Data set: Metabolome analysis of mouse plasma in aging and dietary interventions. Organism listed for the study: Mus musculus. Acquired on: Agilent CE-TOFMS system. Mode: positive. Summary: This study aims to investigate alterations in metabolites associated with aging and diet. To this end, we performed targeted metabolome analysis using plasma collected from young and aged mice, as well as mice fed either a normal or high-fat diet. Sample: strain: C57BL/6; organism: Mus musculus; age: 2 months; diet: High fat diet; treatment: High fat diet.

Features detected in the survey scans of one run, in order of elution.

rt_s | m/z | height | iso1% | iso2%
119 | 66.399 | 6.5e3 | - | -
119 | 93.053 | 3.6e3 | - | -
120 | 66.794 | 3.6e3 | - | -
120 | 64.980 | 2.8e3 | - | -
121 | 66.230 | 8.3e3 | - | -
121 | 425.213 | 6.8e3 | - | -
122 | 65.939 | 9.6e3 | - | -
122 | 107.069 | 3.9e3 | - | -
122 | 93.050 | 3.5e3 | - | -
122 | 267.234 | 2.7e3 | 23 | -
122 | 65.859 | 1.1e4 | - | -
124 | 69.000 | 5.3e3 | - | -
124 | 457.346 | 2.8e3 | - | -
125 | 182.033 | 3.2e3 | - | -
125 | 457.353 | 2.7e3 | - | -
126 | 165.063 | 4.3e3 | - | -
128 | 297.239 | 2.9e3 | - | -
128 | 425.220 | 6.5e3 | 28 | -
130 | 68.021 | 3.9e3 | - | -
132 | 55.037 | 1.1e4 | - | -
132 | 67.285 | 2.8e3 | - | -
132 | 457.353 | 2.7e3 | - | -
133 | 67.025 | 3.3e3 | - | -
134 | 151.089 | 3.8e3 | - | -
134 | 67.190 | 3.3e3 | - | -
134 | 66.705 | 4.1e3 | - | -
134 | 107.072 | 3.8e3 | - | -
134 | 66.841 | 3.8e3 | - | -
135 | 66.160 | 1.3e4 | - | -
138 | 107.069 | 3.9e3 | - | -
138 | 87.081 | 3.0e3 | - | -
139 | 93.053 | 3.4e3 | - | -
139 | 83.149 | 3.1e3 | - | -
140 | 68.018 | 3.8e3 | - | -
141 | 66.676 | 4.4e3 | - | -
141 | 93.050 | 3.8e3 | - | -
142 | 66.719 | 4.1e3 | - | -
143 | 66.926 | 3.2e3 | - | -
144 | 66.230 | 8.1e3 | - | -
145 | 68.022 | 4.0e3 | - | -
